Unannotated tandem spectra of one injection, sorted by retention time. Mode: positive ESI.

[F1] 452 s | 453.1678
{"peak_mz": [453.167, 411.003, 344.903, 193.088, 319.376, 299.082, 269.003, 370.987, 270.180, 84.081, 179.145, 272.955, 322.069, 354.973, 444.134, 353.053, 354.913, 447.205, 274.917, 351.981, 370.934, 387.895],
 "abundance": [1.00, 0.22, 0.17, 0.16, 0.15, 0.14, 0.14, 0.12, 0.11, 0.11, 0.11, 0.10, 0.10, 0.10, 0.10, 0.09, 0.09, 0.09, 0.08, 0.08, 0.08, 0.08]}

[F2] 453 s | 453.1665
{"peak_mz": [453.167, 451.205, 410.921, 162.922, 288.876, 374.944, 245.883, 331.901, 355.975, 451.134, 198.907, 140.141, 391.920, 258.934, 378.889, 397.229, 179.181, 213.183, 350.846, 359.153, 332.869, 434.263],
 "abundance": [1.00, 0.09, 0.07, 0.06, 0.06, 0.06, 0.05, 0.05, 0.05, 0.05, 0.05, 0.05, 0.05, 0.04, 0.04, 0.04, 0.04, 0.04, 0.04, 0.04, 0.04, 0.04]}

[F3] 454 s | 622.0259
{"peak_mz": [622.029, 246.918, 248.921, 168.940, 247.935, 303.326, 83.021, 133.967, 558.018, 260.840, 434.761, 311.975, 393.971, 498.850, 311.935, 341.124, 390.976, 443.871, 562.786, 601.999, 564.893, 216.911],
 "abundance": [1.00, 0.11, 0.10, 0.08, 0.08, 0.07, 0.06, 0.06, 0.06, 0.06, 0.06, 0.06, 0.06, 0.06, 0.06, 0.06, 0.06, 0.06, 0.06, 0.06, 0.05, 0.05]}

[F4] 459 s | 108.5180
{"peak_mz": [87.004, 96.009, 99.015],
 "abundance": [1.00, 0.66, 0.34]}

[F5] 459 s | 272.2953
{"peak_mz": [272.298, 80.948, 250.935, 83.023, 255.241, 135.011, 197.040, 248.125, 270.321, 89.868, 249.009, 169.055, 248.973, 262.912, 116.997, 85.101, 212.978, 228.997, 230.993, 270.166],
 "abundance": [1.00, 0.10, 0.08, 0.06, 0.06, 0.05, 0.05, 0.05, 0.05, 0.04, 0.04, 0.04, 0.04, 0.04, 0.03, 0.03, 0.03, 0.03, 0.03, 0.02]}

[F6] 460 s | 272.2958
{"peak_mz": [272.296, 85.103, 248.995, 228.903, 183.051, 198.962, 170.924, 184.957, 202.935, 166.075, 195.045, 263.227, 179.026, 247.044],
 "abundance": [1.00, 0.07, 0.07, 0.06, 0.06, 0.05, 0.05, 0.05, 0.04, 0.04, 0.04, 0.04, 0.04, 0.03]}

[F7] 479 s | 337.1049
{"peak_mz": [337.105, 280.230, 274.950, 204.936, 326.909, 250.935, 117.967, 294.942, 232.927, 80.947, 135.005, 277.119, 148.919, 118.992, 182.899],
 "abundance": [1.00, 0.17, 0.14, 0.11, 0.11, 0.10, 0.10, 0.10, 0.10, 0.09, 0.08, 0.08, 0.06, 0.06, 0.06]}

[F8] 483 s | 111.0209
{"peak_mz": [106.012, 87.006, 97.010, 96.010, 100.012, 88.023, 89.003, 99.952, 100.029, 98.011, 109.016, 99.012, 88.006],
 "abundance": [1.00, 0.96, 0.71, 0.61, 0.55, 0.50, 0.31, 0.30, 0.27, 0.25, 0.23, 0.17, 0.16]}

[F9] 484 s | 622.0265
{"peak_mz": [622.027, 226.945, 456.840, 335.960, 246.926, 230.993, 247.929, 305.031, 557.955, 169.040, 229.959, 311.013, 409.880, 423.022, 212.922, 573.386, 329.957, 391.993, 316.948, 391.915, 565.135, 356.963],
 "abundance": [1.00, 0.13, 0.13, 0.13, 0.12, 0.12, 0.11, 0.11, 0.11, 0.10, 0.10, 0.10, 0.10, 0.10, 0.10, 0.10, 0.10, 0.09, 0.09, 0.08, 0.08, 0.08]}

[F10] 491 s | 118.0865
{"peak_mz": [118.086, 94.941],
 "abundance": [1.00, 0.02]}

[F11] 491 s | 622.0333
{"peak_mz": [622.030, 530.759, 331.960, 398.216, 428.993, 539.998, 180.974, 321.238, 165.017, 357.063, 565.235, 473.997, 329.207, 447.447, 539.961, 619.360, 184.068, 287.945, 270.928, 308.932, 260.876, 413.983],
 "abundance": [1.00, 0.15, 0.12, 0.12, 0.10, 0.10, 0.10, 0.10, 0.10, 0.10, 0.10, 0.09, 0.09, 0.09, 0.09, 0.09, 0.08, 0.08, 0.08, 0.08, 0.07, 0.07]}

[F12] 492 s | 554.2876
{"peak_mz": [413.273, 554.288, 414.270, 528.984, 79.054, 552.262, 527.994, 510.500, 472.745, 135.074, 106.073, 187.154, 540.506, 213.170, 454.946, 82.946, 478.978, 167.080, 132.095, 405.924, 388.339, 529.258],
 "abundance": [1.00, 0.29, 0.12, 0.10, 0.09, 0.08, 0.07, 0.07, 0.06, 0.06, 0.05, 0.05, 0.05, 0.05, 0.05, 0.04, 0.04, 0.04, 0.04, 0.04, 0.04, 0.04]}

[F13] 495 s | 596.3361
{"peak_mz": [184.074, 596.335, 539.483, 198.104, 337.108, 492.884, 594.336, 105.108, 287.103, 198.938, 500.255, 440.838, 125.000, 388.917, 234.904, 262.925, 394.890, 294.879, 326.854, 593.364, 324.902, 548.835],
 "abundance": [1.00, 0.25, 0.08, 0.07, 0.07, 0.07, 0.07, 0.06, 0.06, 0.06, 0.06, 0.05, 0.05, 0.05, 0.05, 0.05, 0.05, 0.05, 0.05, 0.05, 0.04, 0.04]}

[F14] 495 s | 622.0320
{"peak_mz": [622.033, 540.004, 181.044, 619.356, 170.968, 332.995, 560.837, 352.905, 457.441, 564.683, 525.124, 216.925, 364.795, 285.045, 560.969, 133.065, 299.170, 325.021, 370.958, 446.841, 484.911, 556.903],
 "abundance": [1.00, 0.16, 0.12, 0.11, 0.09, 0.08, 0.08, 0.08, 0.08, 0.08, 0.08, 0.07, 0.07, 0.07, 0.07, 0.07, 0.06, 0.06, 0.06, 0.06, 0.06, 0.06]}

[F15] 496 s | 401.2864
{"peak_mz": [401.285, 326.277, 134.987, 320.947, 378.974, 155.141, 211.030, 251.023, 158.036, 378.006, 303.975, 376.457, 170.962, 372.810, 83.022, 251.132, 297.289, 325.216, 399.305, 360.941, 361.314, 134.970],
 "abundance": [1.00, 0.10, 0.08, 0.08, 0.08, 0.08, 0.08, 0.08, 0.08, 0.08, 0.08, 0.08, 0.07, 0.07, 0.07, 0.07, 0.06, 0.06, 0.06, 0.06, 0.06, 0.05]}

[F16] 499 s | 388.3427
{"peak_mz": [388.340, 129.092, 130.099, 352.022, 369.275, 99.992, 366.973, 384.694, 174.943, 306.970, 341.991, 267.896, 364.942, 243.283, 129.062, 333.990, 267.001, 317.930, 386.735, 249.791, 268.908, 306.878],
 "abundance": [1.00, 0.76, 0.15, 0.08, 0.07, 0.05, 0.05, 0.05, 0.05, 0.05, 0.05, 0.05, 0.05, 0.04, 0.04, 0.04, 0.03, 0.03, 0.03, 0.03, 0.03, 0.03]}

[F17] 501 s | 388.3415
{"peak_mz": [388.340, 129.090, 343.998, 302.049, 206.136, 295.963, 149.025, 372.849, 192.897, 346.929, 226.954, 328.901, 317.961, 270.933, 272.919, 285.891, 235.954, 186.825, 80.945, 115.965, 204.881, 250.865],
 "abundance": [1.00, 0.98, 0.12, 0.12, 0.11, 0.11, 0.09, 0.08, 0.08, 0.08, 0.08, 0.08, 0.07, 0.07, 0.07, 0.07, 0.06, 0.06, 0.06, 0.05, 0.05, 0.05]}

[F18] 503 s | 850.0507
{"peak_mz": [808.001, 850.059, 808.999, 676.011, 828.895, 786.987, 261.014, 143.038, 675.957, 248.919, 652.834, 733.203, 245.948, 569.281, 628.803, 469.336, 807.892, 347.908, 512.750, 308.261, 826.018, 136.076],
 "abundance": [1.00, 0.21, 0.14, 0.10, 0.10, 0.10, 0.10, 0.09, 0.09, 0.09, 0.09, 0.09, 0.08, 0.08, 0.08, 0.08, 0.08, 0.07, 0.07, 0.07, 0.07, 0.07]}

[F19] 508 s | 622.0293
{"peak_mz": [622.028, 619.366, 212.910, 232.924, 337.132, 478.990, 620.371, 121.064, 172.140, 378.962, 476.884, 539.179, 573.823, 517.757, 576.021, 535.732, 98.996, 290.008, 297.170, 463.786, 552.864, 559.341],
 "abundance": [1.00, 0.20, 0.12, 0.11, 0.09, 0.09, 0.08, 0.08, 0.08, 0.08, 0.08, 0.07, 0.07, 0.07, 0.07, 0.07, 0.06, 0.06, 0.06, 0.06, 0.06, 0.06]}

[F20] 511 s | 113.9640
{"peak_mz": [113.962, 108.015, 77.950],
 "abundance": [1.00, 0.26, 0.14]}

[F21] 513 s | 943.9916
{"peak_mz": [943.996, 134.998, 740.619, 403.841, 142.052, 843.045, 430.890, 688.034, 922.674, 941.072, 723.862, 773.712, 861.954, 882.004, 399.237, 922.012, 629.981, 454.884, 812.994, 843.944, 730.718, 842.823],
 "abundance": [1.00, 0.13, 0.13, 0.12, 0.11, 0.11, 0.10, 0.10, 0.10, 0.10, 0.09, 0.09, 0.09, 0.09, 0.09, 0.09, 0.08, 0.08, 0.08, 0.08, 0.07, 0.07]}

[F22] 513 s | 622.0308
{"peak_mz": [622.027, 619.369, 184.963, 284.802, 398.228, 620.432, 167.021, 289.941, 495.883, 477.915, 355.953, 515.804, 530.327, 82.944, 353.279, 425.024, 560.992, 323.249, 406.720, 454.761, 557.953, 316.902],
 "abundance": [1.00, 0.12, 0.12, 0.12, 0.11, 0.10, 0.10, 0.09, 0.09, 0.09, 0.08, 0.08, 0.08, 0.08, 0.08, 0.08, 0.08, 0.07, 0.07, 0.07, 0.07, 0.07]}

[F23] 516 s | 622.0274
{"peak_mz": [622.026, 619.359, 620.370, 331.952, 290.928, 338.116, 324.921, 243.945, 431.753, 343.108, 566.837, 557.999, 254.926, 548.635, 394.974, 415.945, 439.892, 451.031, 457.858, 487.116, 500.730, 519.810],
 "abundance": [1.00, 0.32, 0.17, 0.16, 0.15, 0.14, 0.13, 0.11, 0.11, 0.10, 0.10, 0.10, 0.09, 0.09, 0.09, 0.09, 0.09, 0.09, 0.09, 0.09, 0.08, 0.08]}

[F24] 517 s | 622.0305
{"peak_mz": [622.027, 393.971, 619.367, 313.310, 441.752, 172.087, 267.974, 243.942, 84.021, 353.955, 579.804, 619.421, 173.071, 558.042, 190.850, 455.979, 248.919, 399.978, 413.300, 419.191, 560.658, 327.888],
 "abundance": [1.00, 0.25, 0.23, 0.19, 0.16, 0.15, 0.15, 0.13, 0.12, 0.12, 0.12, 0.12, 0.11, 0.11, 0.11, 0.10, 0.10, 0.10, 0.09, 0.09, 0.09, 0.09]}

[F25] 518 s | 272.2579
{"peak_mz": [272.255, 254.254, 195.038, 244.268, 224.987, 118.992, 149.135, 155.012, 110.986, 159.012, 245.923, 197.030, 210.955, 229.955, 147.969, 245.263, 249.164, 188.969, 231.861, 228.112, 248.960],
 "abundance": [1.00, 0.24, 0.14, 0.14, 0.11, 0.09, 0.09, 0.09, 0.08, 0.08, 0.08, 0.08, 0.08, 0.07, 0.07, 0.07, 0.07, 0.06, 0.06, 0.05, 0.04]}

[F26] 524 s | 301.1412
{"peak_mz": [301.138, 282.247, 234.918, 136.974, 109.101, 299.139, 254.253, 85.027, 298.932, 174.904, 206.964, 277.912, 281.267, 180.014],
 "abundance": [1.00, 0.27, 0.18, 0.16, 0.13, 0.10, 0.10, 0.10, 0.08, 0.08, 0.08, 0.08, 0.07, 0.06]}

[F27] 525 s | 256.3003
{"peak_mz": [256.298, 195.043, 172.984, 136.010, 153.020, 215.024, 151.081, 213.009, 189.951, 191.106, 214.852, 86.105, 98.988, 163.151, 85.103, 147.074, 214.964, 253.881, 222.149, 226.090, 234.933, 222.879],
 "abundance": [1.00, 0.19, 0.13, 0.11, 0.11, 0.10, 0.09, 0.09, 0.08, 0.08, 0.08, 0.08, 0.07, 0.07, 0.07, 0.06, 0.06, 0.05, 0.05, 0.05, 0.05, 0.04]}

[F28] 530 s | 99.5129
{"peak_mz": [97.009, 88.017, 79.023, 87.003],
 "abundance": [1.00, 0.24, 0.20, 0.19]}

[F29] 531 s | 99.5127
{"peak_mz": [97.012, 98.010, 96.010, 86.993],
 "abundance": [1.00, 0.40, 0.36, 0.32]}

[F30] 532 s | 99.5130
{"peak_mz": [97.008, 88.002, 87.004],
 "abundance": [1.00, 0.75, 0.69]}

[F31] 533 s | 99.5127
{"peak_mz": [97.009, 96.011, 79.021, 88.024, 97.082],
 "abundance": [1.00, 0.70, 0.40, 0.19, 0.17]}

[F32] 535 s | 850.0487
{"peak_mz": [807.999, 850.051, 809.000, 655.976, 175.984, 83.038, 302.861, 565.960, 817.055, 675.969, 807.805, 299.933, 458.799, 680.917, 695.959, 173.082, 676.051, 810.026, 182.947, 339.936, 532.770, 438.853],
 "abundance": [1.00, 0.45, 0.39, 0.20, 0.20, 0.16, 0.15, 0.15, 0.15, 0.15, 0.14, 0.14, 0.14, 0.13, 0.13, 0.12, 0.12, 0.12, 0.11, 0.11, 0.11, 0.10]}

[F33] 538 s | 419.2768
{"peak_mz": [419.277, 171.950, 212.965, 247.839, 273.892, 328.861, 142.059, 224.218, 107.049, 397.017, 210.917, 256.120, 287.864, 410.961, 357.186, 383.299, 250.914, 254.843, 271.979, 392.898, 383.136, 416.360],
 "abundance": [1.00, 0.08, 0.07, 0.07, 0.06, 0.06, 0.06, 0.06, 0.05, 0.05, 0.05, 0.05, 0.05, 0.05, 0.05, 0.05, 0.04, 0.04, 0.04, 0.04, 0.04, 0.04]}

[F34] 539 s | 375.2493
{"peak_mz": [375.248, 83.022, 326.888, 194.100, 335.005, 303.938, 195.104, 232.881, 298.861, 356.219, 221.118, 308.847, 350.944, 254.761, 319.773, 249.110],
 "abundance": [1.00, 0.22, 0.11, 0.11, 0.09, 0.08, 0.08, 0.08, 0.08, 0.07, 0.07, 0.06, 0.06, 0.06, 0.05, 0.05]}

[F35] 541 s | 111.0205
{"peak_mz": [97.009, 106.015, 99.016, 100.013, 96.008, 87.997, 111.019, 105.012, 109.033, 100.030, 101.011, 87.004, 79.000],
 "abundance": [1.00, 0.35, 0.29, 0.22, 0.18, 0.17, 0.13, 0.10, 0.09, 0.07, 0.07, 0.06, 0.05]}

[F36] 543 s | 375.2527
{"peak_mz": [179.004, 245.013, 348.896, 170.032, 167.000, 195.091, 178.894, 253.836, 291.871, 191.009, 233.904, 332.902, 319.260],
 "abundance": [1.00, 1.00, 0.92, 0.81, 0.75, 0.75, 0.69, 0.61, 0.58, 0.53, 0.50, 0.50, 0.47]}

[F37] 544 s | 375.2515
{"peak_mz": [375.249, 270.232, 331.902, 249.096, 258.877, 317.215, 82.950, 113.062, 288.061, 373.256, 292.005, 335.789, 158.962, 308.816, 333.004, 350.170, 307.254, 117.979],
 "abundance": [1.00, 0.15, 0.12, 0.12, 0.11, 0.11, 0.09, 0.09, 0.08, 0.08, 0.07, 0.07, 0.07, 0.07, 0.06, 0.06, 0.06, 0.04]}

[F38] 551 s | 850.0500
{"peak_mz": [808.005, 451.950, 586.815, 744.738, 405.058, 788.708, 814.275, 418.874, 576.919, 673.812, 638.730, 807.864, 299.894, 824.629, 174.004, 764.017, 794.586, 550.698, 770.026, 344.946, 752.681, 817.048],
 "abundance": [1.00, 0.15, 0.11, 0.11, 0.11, 0.10, 0.10, 0.09, 0.09, 0.09, 0.09, 0.09, 0.08, 0.08, 0.08, 0.08, 0.08, 0.07, 0.07, 0.07, 0.07, 0.07]}

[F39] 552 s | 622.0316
{"peak_mz": [622.032, 393.971, 619.368, 172.970, 280.903, 179.025, 257.002, 247.923, 275.916, 427.831, 553.024, 227.924, 579.991, 544.948, 619.428, 556.016, 80.947, 348.877, 469.271, 208.963, 404.820, 422.699],
 "abundance": [1.00, 0.19, 0.12, 0.11, 0.10, 0.09, 0.09, 0.09, 0.09, 0.09, 0.09, 0.08, 0.08, 0.08, 0.08, 0.08, 0.07, 0.07, 0.07, 0.07, 0.07, 0.07]}

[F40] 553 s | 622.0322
{"peak_mz": [622.027, 337.110, 619.376, 542.768, 240.023, 619.456, 331.956, 431.319, 373.970, 490.954, 540.000, 455.994, 198.081, 229.863, 607.426, 455.004, 227.921, 327.915, 572.853, 620.417, 246.918, 413.969],
 "abundance": [1.00, 0.16, 0.16, 0.14, 0.13, 0.13, 0.13, 0.12, 0.12, 0.12, 0.11, 0.11, 0.10, 0.10, 0.10, 0.10, 0.09, 0.09, 0.09, 0.09, 0.09, 0.09]}

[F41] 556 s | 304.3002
{"peak_mz": [304.302, 280.901, 282.917, 298.857, 257.238, 202.891, 80.048, 193.896, 238.963, 244.828, 302.304, 302.700, 286.912, 222.966, 280.931],
 "abundance": [1.00, 0.14, 0.13, 0.13, 0.12, 0.11, 0.10, 0.08, 0.08, 0.08, 0.06, 0.06, 0.06, 0.05, 0.05]}

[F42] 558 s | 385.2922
{"peak_mz": [385.293, 169.948, 280.915, 349.190, 155.133, 230.096, 312.953, 316.945, 323.281, 206.885, 272.929, 330.766, 283.170, 363.349, 383.129, 240.018, 280.870, 323.876, 118.993, 343.074, 383.262],
 "abundance": [1.00, 0.15, 0.14, 0.13, 0.11, 0.11, 0.11, 0.09, 0.09, 0.09, 0.08, 0.08, 0.08, 0.08, 0.07, 0.07, 0.07, 0.07, 0.06, 0.06, 0.05]}

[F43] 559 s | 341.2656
{"peak_mz": [341.262, 164.919, 195.044, 339.119, 99.986, 83.022, 321.882, 230.870, 248.972, 203.961, 283.226, 298.877, 287.892, 248.913, 179.897, 215.054, 242.930, 229.978, 318.815],
 "abundance": [1.00, 0.13, 0.11, 0.10, 0.10, 0.09, 0.09, 0.09, 0.09, 0.08, 0.08, 0.08, 0.07, 0.07, 0.07, 0.05, 0.05, 0.04, 0.04]}

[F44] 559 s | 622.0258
{"peak_mz": [622.027, 351.964, 620.451, 619.371, 243.948, 270.928, 426.905, 473.261, 477.984, 330.945, 403.720, 602.156, 527.846, 558.752, 157.108, 311.107, 576.727, 184.944, 539.973, 552.833, 568.028, 267.937],
 "abundance": [1.00, 0.23, 0.16, 0.15, 0.14, 0.11, 0.11, 0.10, 0.10, 0.09, 0.08, 0.07, 0.07, 0.07, 0.07, 0.07, 0.06, 0.06, 0.06, 0.06, 0.06, 0.06]}

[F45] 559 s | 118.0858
{"peak_mz": [118.085, 76.934],
 "abundance": [1.00, 0.11]}

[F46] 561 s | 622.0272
{"peak_mz": [622.024, 619.439, 314.859, 444.861, 576.920, 331.952, 393.987, 475.995, 478.745, 558.912, 160.965, 258.811, 454.714, 541.019, 287.954, 434.707, 274.918, 349.962, 444.897, 470.742, 257.109, 313.282],
 "abundance": [1.00, 0.48, 0.13, 0.13, 0.13, 0.11, 0.11, 0.11, 0.10, 0.10, 0.09, 0.09, 0.09, 0.09, 0.08, 0.08, 0.08, 0.08, 0.08, 0.08, 0.07, 0.07]}

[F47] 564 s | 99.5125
{"peak_mz": [97.010, 87.004, 88.082, 87.994, 74.935, 88.022, 98.008],
 "abundance": [1.00, 0.31, 0.31, 0.27, 0.21, 0.21, 0.19]}

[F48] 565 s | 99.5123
{"peak_mz": [97.009, 88.000, 87.003, 96.008, 89.004, 88.960],
 "abundance": [1.00, 0.30, 0.28, 0.26, 0.19, 0.11]}

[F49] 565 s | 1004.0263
{"peak_mz": [943.993, 944.987, 694.711, 905.430, 228.963, 362.032, 419.834, 681.601, 224.961, 248.959, 440.741, 516.465, 943.477, 650.663, 585.154, 917.801, 260.858, 769.982, 481.751, 747.556, 944.447, 885.606],
 "abundance": [1.00, 0.30, 0.10, 0.09, 0.09, 0.09, 0.08, 0.08, 0.07, 0.07, 0.07, 0.07, 0.07, 0.06, 0.06, 0.06, 0.06, 0.06, 0.05, 0.05, 0.05, 0.05]}

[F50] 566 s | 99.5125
{"peak_mz": [97.009, 88.026, 98.007, 92.946, 77.999, 96.012, 74.935, 87.006],
 "abundance": [1.00, 0.46, 0.29, 0.23, 0.22, 0.22, 0.21, 0.20]}

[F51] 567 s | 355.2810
{"peak_mz": [355.281, 331.305, 163.006, 270.978, 353.285, 169.124, 316.802, 112.124, 351.844, 158.962, 169.064, 294.251, 313.278, 333.798, 297.157, 332.326, 295.145, 95.014, 131.981, 165.127, 206.002, 240.048],
 "abundance": [1.00, 0.27, 0.09, 0.08, 0.08, 0.08, 0.08, 0.08, 0.08, 0.07, 0.07, 0.07, 0.06, 0.06, 0.06, 0.06, 0.05, 0.05, 0.05, 0.05, 0.05, 0.05]}

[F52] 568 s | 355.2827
{"peak_mz": [355.279, 331.302, 332.964, 220.911, 338.373, 353.272, 175.128, 295.287, 346.916, 312.971, 243.067, 282.892, 352.714, 298.910, 314.281, 353.141, 336.265, 174.897, 263.846, 305.247],
 "abundance": [1.00, 0.13, 0.09, 0.08, 0.08, 0.07, 0.06, 0.06, 0.06, 0.05, 0.05, 0.05, 0.05, 0.05, 0.05, 0.05, 0.04, 0.04, 0.04, 0.03]}

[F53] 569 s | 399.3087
{"peak_mz": [399.306, 348.859, 377.090, 326.777, 271.059, 317.904, 134.997, 208.254, 357.419, 134.974, 337.176, 379.308, 135.114, 98.987, 249.858, 167.926, 276.051, 300.837, 117.952, 345.080, 351.835, 357.876],
 "abundance": [1.00, 0.15, 0.13, 0.12, 0.11, 0.10, 0.10, 0.10, 0.10, 0.10, 0.10, 0.10, 0.09, 0.08, 0.08, 0.07, 0.07, 0.07, 0.06, 0.06, 0.06, 0.06]}

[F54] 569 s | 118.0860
{"peak_mz": [118.086, 94.015],
 "abundance": [1.00, 0.07]}

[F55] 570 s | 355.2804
{"peak_mz": [355.282, 118.011, 296.251, 117.073, 116.071, 352.881, 145.108, 299.762, 297.824, 79.021, 90.979, 331.306, 332.304, 342.039, 147.086, 327.830, 281.887, 77.005, 242.919, 331.878, 297.234, 329.904],
 "abundance": [1.00, 0.16, 0.16, 0.15, 0.15, 0.13, 0.12, 0.12, 0.11, 0.10, 0.10, 0.10, 0.10, 0.09, 0.09, 0.08, 0.07, 0.07, 0.07, 0.07, 0.07, 0.07]}

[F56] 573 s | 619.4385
{"peak_mz": [619.439, 331.944, 283.274, 237.115, 276.041, 137.001, 390.265, 101.061, 159.080, 397.895, 386.742, 510.657, 133.087, 368.910, 367.836, 575.252, 240.984, 379.720, 404.796, 541.281, 182.973, 338.105],
 "abundance": [1.00, 0.05, 0.04, 0.04, 0.03, 0.03, 0.03, 0.03, 0.03, 0.03, 0.02, 0.02, 0.02, 0.02, 0.02, 0.02, 0.02, 0.02, 0.02, 0.02, 0.02, 0.02]}

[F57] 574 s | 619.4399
{"peak_mz": [619.441, 270.960, 616.501, 364.757, 161.088, 196.951, 436.851, 455.974, 523.993, 323.195, 152.887, 523.706, 414.779, 615.907, 617.494, 479.698, 264.934, 295.912, 343.138, 408.784, 496.872, 540.008],
 "abundance": [1.00, 0.03, 0.03, 0.02, 0.02, 0.02, 0.02, 0.02, 0.02, 0.02, 0.02, 0.02, 0.02, 0.02, 0.02, 0.02, 0.02, 0.02, 0.02, 0.02, 0.02, 0.02]}

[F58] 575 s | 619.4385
{"peak_mz": [619.441, 393.963, 476.008, 513.383, 593.715, 503.016, 168.945, 541.855, 415.980, 133.083, 235.128, 616.490, 186.965, 367.709, 384.868, 416.864, 551.180, 87.036, 232.919, 412.899, 611.665, 140.957],
 "abundance": [1.00, 0.06, 0.06, 0.05, 0.05, 0.05, 0.05, 0.05, 0.04, 0.04, 0.04, 0.04, 0.04, 0.04, 0.04, 0.04, 0.04, 0.03, 0.03, 0.03, 0.03, 0.03]}

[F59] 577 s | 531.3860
{"peak_mz": [531.388, 317.784, 205.862, 230.953, 347.199, 383.767, 510.049, 199.002, 519.505, 91.077, 496.766, 514.014, 420.285, 90.975, 364.774, 407.976, 268.887, 276.279, 330.751, 349.707, 476.935, 486.822],
 "abundance": [1.00, 0.06, 0.05, 0.05, 0.05, 0.05, 0.05, 0.04, 0.04, 0.04, 0.03, 0.03, 0.03, 0.03, 0.03, 0.03, 0.03, 0.03, 0.03, 0.03, 0.03, 0.03]}

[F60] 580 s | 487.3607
{"peak_mz": [487.364, 290.039, 316.011, 426.677, 239.124, 324.821, 139.893, 267.101, 413.775, 435.947, 382.870, 426.858, 201.088, 294.887, 350.804, 428.882, 448.826, 406.856, 447.820, 456.744, 399.788, 429.271],
 "abundance": [1.00, 0.08, 0.08, 0.07, 0.07, 0.06, 0.06, 0.06, 0.06, 0.06, 0.05, 0.05, 0.05, 0.05, 0.05, 0.05, 0.05, 0.05, 0.05, 0.05, 0.05, 0.04]}

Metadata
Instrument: maXis
Run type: pooled QC
Dataset: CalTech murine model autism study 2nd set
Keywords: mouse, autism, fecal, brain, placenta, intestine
